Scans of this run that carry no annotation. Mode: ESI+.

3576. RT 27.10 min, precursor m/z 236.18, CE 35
86.04 100
87.00 6

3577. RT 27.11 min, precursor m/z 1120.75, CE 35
485.59 2
486.55 2
603.30 3
619.67 2
633.34 2
646.99 7
651.80 2
665.52 52
666.33 41
834.85 3
835.51 2
892.65 17
893.53 9
895.12 2
971.98 3
989.66 3
1016.55 2
1043.46 8
1044.50 35
1045.61 6
1084.70 23
1085.71 6
1088.50 4
1093.66 4
1094.56 4
1100.90 2
1101.89 37
1102.57 100
1103.74 6
1105.71 3

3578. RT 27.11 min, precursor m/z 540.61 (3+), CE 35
482.17 3
491.52 13
498.09 6
509.74 9
525.71 4
626.33 3
680.07 3
680.76 2
736.67 100
737.57 19

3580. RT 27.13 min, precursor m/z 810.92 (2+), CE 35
308.26 3
439.23 2
538.38 2
658.12 2
666.13 18
666.94 5
680.08 62
681.15 13
722.67 18
723.58 3
727.78 6
728.57 3
736.65 100
737.54 20
738.24 3
788.21 13
788.94 5
793.24 10
794.00 2
994.57 5
995.57 2
1065.49 10
1066.65 4
1164.56 21
1165.60 11
1166.64 6
1221.59 9
1222.66 8
1223.73 2

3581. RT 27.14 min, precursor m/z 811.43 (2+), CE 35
308.32 3
538.31 2
665.87 9
666.61 9
671.42 3
680.06 57
681.03 10
722.35 10
723.04 8
727.43 3
728.19 4
736.66 100
737.58 23
780.30 2
788.17 19
789.25 5
792.84 5
793.74 7
794.59 3
994.47 4
1065.54 8
1066.51 4
1067.67 2
1164.65 21
1165.65 13
1166.70 4
1221.63 8
1222.79 5
1223.76 3

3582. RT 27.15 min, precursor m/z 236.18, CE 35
86.04 100
87.12 6

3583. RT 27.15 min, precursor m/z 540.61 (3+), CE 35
456.27 3
481.98 3
491.55 26
497.98 11
509.72 15
525.99 11
582.87 3
626.37 5
680.21 9
680.86 2
736.38 90
737.10 100
737.96 3

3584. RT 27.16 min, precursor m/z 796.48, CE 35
443.33 3
453.65 4
454.57 3
470.48 4
471.37 17
472.33 19
473.41 4
514.34 28
515.40 8
544.51 6
545.53 8
546.58 8
547.41 2
581.59 3
585.39 8
602.48 9
603.55 6
632.77 5
634.48 4
706.59 4
707.55 4
708.48 3
725.65 3
736.42 3
746.50 8
747.57 5
751.51 3
762.24 11
763.48 11
764.55 100
765.59 45
776.53 11
777.47 7
778.53 20
779.54 15
780.58 4

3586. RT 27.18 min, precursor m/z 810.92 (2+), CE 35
308.36 3
439.28 3
666.17 19
667.09 3
671.55 3
679.88 28
680.57 27
681.58 4
722.68 14
723.48 3
727.73 6
728.53 3
736.67 100
737.60 21
788.12 16
788.99 6
792.77 4
793.61 6
994.48 3
995.53 3
1065.53 8
1066.63 4
1164.61 20
1165.66 12
1166.69 3
1221.63 6
1222.67 4
1223.68 3

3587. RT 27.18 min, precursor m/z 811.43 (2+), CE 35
421.39 3
611.44 2
665.78 9
666.65 7
680.15 47
681.12 8
722.64 18
723.55 5
727.77 6
728.62 2
736.65 100
737.56 16
787.90 11
788.69 8
792.78 4
793.62 9
994.45 5
995.47 2
1065.54 8
1066.60 3
1164.54 16
1165.57 12
1166.58 5
1221.63 8
1222.63 6

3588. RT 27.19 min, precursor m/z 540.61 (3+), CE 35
404.89 3
456.30 2
475.07 2
482.29 3
483.94 2
491.35 16
492.22 3
497.69 5
498.40 4
509.69 12
525.80 8
582.56 3
583.42 2
626.31 5
680.04 6
680.80 2
736.34 100
736.97 68
737.64 28

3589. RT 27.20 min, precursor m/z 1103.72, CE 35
339.35 6
391.38 3
485.28 11
486.31 9
487.33 3
504.22 5
514.29 3
536.21 4
584.42 2
607.37 13
608.45 5
632.46 6
647.47 23
648.37 10
665.33 100
666.36 36
667.39 12
668.31 3
730.72 2
745.48 5
834.34 7
859.58 2
860.56 3
874.57 3
892.06 14
893.36 6
988.53 3
1016.60 2
1043.45 27
1044.51 24
1045.45 4
1073.76 2
1083.62 19
1084.66 16
1085.73 6

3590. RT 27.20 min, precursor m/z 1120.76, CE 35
457.27 3
486.33 2
504.33 2
536.76 3
570.76 5
599.54 4
608.33 4
647.39 8
648.53 4
665.26 41
666.41 38
667.50 4
717.20 3
860.41 4
892.46 12
893.42 17
915.39 2
921.23 2
972.18 2
973.49 2
989.36 6
1028.59 3
1044.54 46
1045.67 14
1083.47 4
1084.56 18
1085.92 5
1088.30 3
1093.87 2
1101.88 25
1102.56 100
1103.56 5

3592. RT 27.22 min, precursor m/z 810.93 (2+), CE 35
308.23 2
456.36 2
538.54 2
666.11 21
667.11 5
679.81 33
680.56 27
681.55 2
722.34 7
722.99 10
723.74 3
727.83 4
736.61 100
737.59 20
780.43 3
787.92 8
788.75 9
792.76 4
793.60 8
994.45 6
995.49 4
1065.56 8
1066.68 5
1164.56 24
1165.66 7
1166.65 3
1221.68 8
1222.68 4

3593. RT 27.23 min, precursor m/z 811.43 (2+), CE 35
308.24 7
439.18 3
456.23 4
538.44 2
626.43 2
666.03 18
666.89 8
667.67 2
671.37 2
680.10 91
681.14 20
722.57 25
723.45 7
727.74 9
728.56 5
736.37 92
737.10 100
738.10 6
780.64 2
788.17 28
788.98 5
792.83 6
793.71 10
794.61 2
795.47 2
994.62 5
995.58 3
1037.55 2
1065.58 12
1066.64 6
1164.59 30
1165.61 21
1166.73 7
1221.69 13
1222.66 5

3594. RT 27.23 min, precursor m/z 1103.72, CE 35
339.30 8
357.29 3
372.33 2
391.20 4
485.40 10
486.29 11
487.24 3
504.30 6
514.38 4
536.33 3
598.38 3
607.36 11
632.43 5
633.65 3
647.32 25
648.39 8
649.59 3
665.29 100
666.27 36
667.45 10
745.44 4
746.47 3
834.55 6
835.39 3
859.26 5
875.32 3
891.33 5
892.45 14
893.53 6
988.66 3
1043.45 31
1044.49 20
1045.64 8
1083.67 17
1084.65 9
1085.61 4

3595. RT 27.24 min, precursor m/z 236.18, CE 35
86.04 100
87.11 4

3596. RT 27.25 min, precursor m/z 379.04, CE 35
310.04 100
311.12 15
312.01 27

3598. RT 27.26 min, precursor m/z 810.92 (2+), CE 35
308.23 4
456.30 2
666.12 20
667.08 5
671.22 3
680.09 66
680.98 9
681.76 4
722.63 13
723.59 4
728.14 6
736.67 100
737.58 17
788.13 15
788.96 4
793.24 10
794.13 4
994.48 4
995.73 3
1065.54 9
1066.59 3
1164.59 22
1165.61 11
1166.60 3
1221.68 9
1222.66 5
1223.58 3

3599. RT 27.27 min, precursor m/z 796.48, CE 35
443.32 2
454.32 5
455.46 7
470.39 5
471.39 22
472.45 17
473.41 3
512.40 2
514.36 37
515.43 10
531.48 4
544.48 3
546.48 16
580.31 5
582.52 2
585.53 6
602.45 6
603.38 3
617.37 4
634.86 4
746.51 4
747.53 7
762.43 11
764.46 100
765.50 38
776.64 5
777.57 6
778.58 11
779.55 9
780.56 3

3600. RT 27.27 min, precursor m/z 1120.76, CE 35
485.90 6
511.52 2
514.51 4
570.43 4
608.51 3
633.75 2
647.13 2
648.39 3
665.40 33
666.43 32
667.36 5
734.58 2
763.47 6
801.64 3
810.79 2
892.49 10
893.48 20
894.77 5
929.28 3
948.75 3
974.32 3
1043.38 8
1044.47 31
1045.60 3
1067.24 2
1072.68 2
1084.55 17
1085.72 14
1088.68 3
1093.85 2
1100.26 3
1101.40 21
1102.52 100
1103.63 3

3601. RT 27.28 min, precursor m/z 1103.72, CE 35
339.29 8
391.41 3
485.41 16
486.44 12
487.36 6
504.33 9
505.26 3
536.25 4
607.35 16
608.42 5
632.29 7
633.30 5
647.38 21
648.48 6
649.45 5
665.37 100
666.41 43
667.41 8
745.47 6
746.34 3
747.43 3
833.85 4
834.54 3
835.49 3
859.28 6
860.57 4
891.45 3
892.49 16
893.55 9
894.46 2
1043.47 52
1044.53 24
1045.57 5
1083.66 20
1084.66 14
1085.65 7

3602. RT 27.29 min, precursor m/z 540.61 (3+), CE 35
482.06 3
491.48 17
497.82 4
509.70 10
525.76 8
626.33 2
680.04 7
736.66 100
737.54 15

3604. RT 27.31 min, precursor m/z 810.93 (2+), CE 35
308.21 3
538.25 2
665.90 12
666.69 9
671.23 2
680.14 54
681.08 13
722.66 12
723.63 4
728.12 4
736.68 100
737.65 16
787.82 8
788.43 6
789.24 4
792.74 3
793.65 6
994.60 5
1065.57 8
1066.58 5
1164.60 16
1165.63 12
1166.58 4
1221.64 8
1222.57 5
1223.71 2

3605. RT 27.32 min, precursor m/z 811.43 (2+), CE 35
308.31 3
396.48 2
456.34 3
538.38 2
665.89 10
666.53 12
667.38 3
671.90 2
679.84 30
680.58 36
681.55 3
722.63 16
723.49 4
727.78 4
736.66 100
737.72 23
788.20 24
789.23 4
792.88 3
793.65 10
994.44 3
1065.52 8
1066.52 3
1164.60 19
1165.57 11
1166.77 3
1221.68 6
1222.68 4
1223.61 2

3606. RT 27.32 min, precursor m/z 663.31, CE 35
210.10 5
211.14 5
213.20 2
216.96 5
223.24 5
239.27 4
245.12 3
253.11 3
263.33 6
265.44 3
269.08 11
271.27 5
281.20 100
299.18 14
329.13 2
337.21 2
343.25 2
375.67 3
378.97 5
395.40 6
407.16 6
409.22 3
411.26 6
417.36 9
427.22 13
429.30 3
435.28 66
453.28 98
471.23 65
473.07 33
595.75 3
609.18 17
616.40 6
627.17 66
644.17 4
645.17 79

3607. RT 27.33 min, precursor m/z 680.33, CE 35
217.03 8
269.29 5
275.14 4
281.11 84
299.19 6
303.30 5
307.55 3
355.20 4
378.24 4
409.41 10
412.34 4
427.11 6
435.17 16
453.24 49
470.93 31
472.97 100
474.11 9
481.60 4
563.11 4
568.47 4
582.70 5
607.27 4
609.00 5
623.52 3
624.23 8
626.35 15
627.26 34
635.49 4
644.73 35
645.35 67
646.59 4
651.97 4
655.79 6
662.68 51
663.31 97
666.13 4

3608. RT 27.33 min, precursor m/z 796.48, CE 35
382.24 2
383.56 3
452.49 2
454.50 4
455.37 3
470.36 6
471.31 14
472.28 14
474.49 2
514.52 24
515.50 10
531.68 3
545.24 3
546.45 10
580.46 3
585.40 7
602.64 4
603.55 3
632.62 2
633.38 3
634.85 6
726.52 2
746.29 10
747.46 7
748.35 3
760.62 2
762.29 9
763.52 8
764.50 100
765.50 54
766.77 3
776.39 3
777.55 8
778.51 6
779.60 7
780.58 3

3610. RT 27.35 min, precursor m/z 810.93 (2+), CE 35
308.27 4
421.41 2
439.19 3
456.34 3
538.39 3
555.29 2
665.84 16
666.63 18
671.43 4
680.09 98
681.10 15
682.17 3
714.65 4
722.63 27
723.57 7
727.62 7
728.29 4
736.48 100
737.11 72
738.19 9
780.45 3
788.15 26
788.88 4
793.09 12
793.91 6
994.48 7
995.47 3
1065.60 14
1066.63 5
1164.53 28
1165.58 17
1166.61 6
1221.63 12
1222.71 10
1223.81 2
1358.74 3

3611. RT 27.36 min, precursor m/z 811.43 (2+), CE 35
308.32 3
439.26 2
456.31 2
665.94 11
666.62 9
671.22 2
680.10 58
681.11 13
722.39 10
723.14 7
724.16 2
727.76 7
728.71 2
736.61 100
737.61 24
780.49 2
788.13 17
789.09 6
792.86 4
793.70 9
994.51 5
995.53 3
1065.46 9
1066.51 4
1164.59 19
1165.59 12
1166.58 4
1221.64 6
1222.65 6

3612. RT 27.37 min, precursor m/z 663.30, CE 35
189.49 5
201.31 3
211.21 11
213.38 4
217.14 5
227.22 3
253.27 4
263.26 5
269.40 11
271.25 9
281.23 73
299.17 18
383.20 4
393.03 4
395.23 6
399.29 3
403.34 4
407.10 4
409.32 7
411.23 3
417.22 19
425.45 2
426.69 8
427.32 10
429.28 4
435.21 60
453.22 100
471.23 76
472.50 5
473.15 38
609.29 6
617.03 3
627.21 58
627.95 4
644.59 10
645.29 91

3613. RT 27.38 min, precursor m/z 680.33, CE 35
281.25 36
329.27 2
381.31 5
399.34 2
411.38 2
414.22 2
417.27 3
427.17 6
435.26 14
447.48 4
453.21 31
455.61 2
471.18 27
472.98 44
473.66 8
509.66 4
574.89 3
609.39 5
610.55 2
624.47 4
626.90 25
627.57 11
644.60 21
645.33 55
646.17 3
661.50 2
662.99 100

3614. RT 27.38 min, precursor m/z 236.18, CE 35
86.08 100
87.08 6

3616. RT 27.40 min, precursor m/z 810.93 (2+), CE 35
308.31 3
456.24 2
626.38 2
665.83 10
666.76 10
680.14 63
681.20 7
682.08 2
722.68 14
723.54 2
727.79 4
736.65 100
737.56 21
788.21 16
789.57 3
792.63 2
793.45 9
794.26 2
994.44 4
995.48 3
1065.58 9
1066.62 5
1164.59 21
1165.57 12
1166.45 4
1221.67 10
1222.62 5
1223.71 3

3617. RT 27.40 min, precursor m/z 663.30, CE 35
211.26 11
215.28 4
217.22 7
218.21 4
239.23 4
253.31 6
255.42 3
263.30 10
269.11 9
271.20 5
281.17 100
282.12 3
283.25 3
299.19 15
365.10 5
391.33 5
417.41 20
427.26 17
429.37 9
435.34 54
453.25 86
461.31 3
471.14 54
472.31 5
473.12 38
489.31 3
553.84 6
561.23 5
563.33 4
586.39 3
591.33 4
609.26 23
627.28 83
628.17 5
645.23 94
646.38 9

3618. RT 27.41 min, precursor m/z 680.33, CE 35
244.97 3
262.89 3
281.19 39
282.21 2
299.44 3
322.11 4
344.14 3
379.36 3
396.46 4
409.52 3
417.05 6
431.27 6
435.30 10
453.24 33
470.39 2
471.22 15
473.01 52
489.28 3
496.32 4
539.02 4
553.79 9
575.31 3
581.40 5
607.20 3
609.32 8
623.17 4
627.13 38
628.50 2
642.66 3
645.07 55
646.13 6
649.19 3
661.27 4
663.07 100
664.74 7
666.09 4

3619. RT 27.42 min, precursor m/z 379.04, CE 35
309.19 5
310.08 100
311.12 17
312.01 30

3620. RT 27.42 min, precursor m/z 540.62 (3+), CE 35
456.30 2
482.17 4
491.21 10
491.82 13
497.95 5
509.78 11
525.71 7
583.07 2
626.35 2
680.03 9
736.67 100
737.54 16

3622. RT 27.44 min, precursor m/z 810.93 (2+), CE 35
308.34 3
665.89 7
666.61 9
680.12 55
681.13 14
722.62 14
723.58 2
727.40 3
728.18 5
729.14 2
736.66 100
737.57 19
788.22 20
789.15 4
793.18 8
794.20 5
994.58 4
1065.46 9
1066.63 5
1164.59 19
1165.55 12
1166.52 3
1221.66 7
1222.64 5

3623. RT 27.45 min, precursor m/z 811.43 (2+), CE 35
290.35 2
308.26 3
439.19 4
555.44 3
611.30 3
626.45 3
658.47 2
666.12 24
667.07 6
671.38 3
680.14 89
681.13 17
682.34 3
722.66 24
723.72 9
727.80 9
728.52 3
736.46 100
737.11 87
737.99 11
780.39 3
787.88 13
788.70 16
792.78 7
793.57 10
794.30 3
994.56 3
995.81 3
1065.62 12
1066.45 5
1164.60 26
1165.66 18
1166.73 8
1221.66 13
1222.55 8
1223.70 4

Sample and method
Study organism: Solanum melongena
MS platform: LTQ-FT (Thermo Fisher Scientific)
Run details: organism: Solanum melongena; cultivar: Senryounigou; tissue: flesh of fruit
Dataset: Comparison of metabolites among eggplant fruit tissues
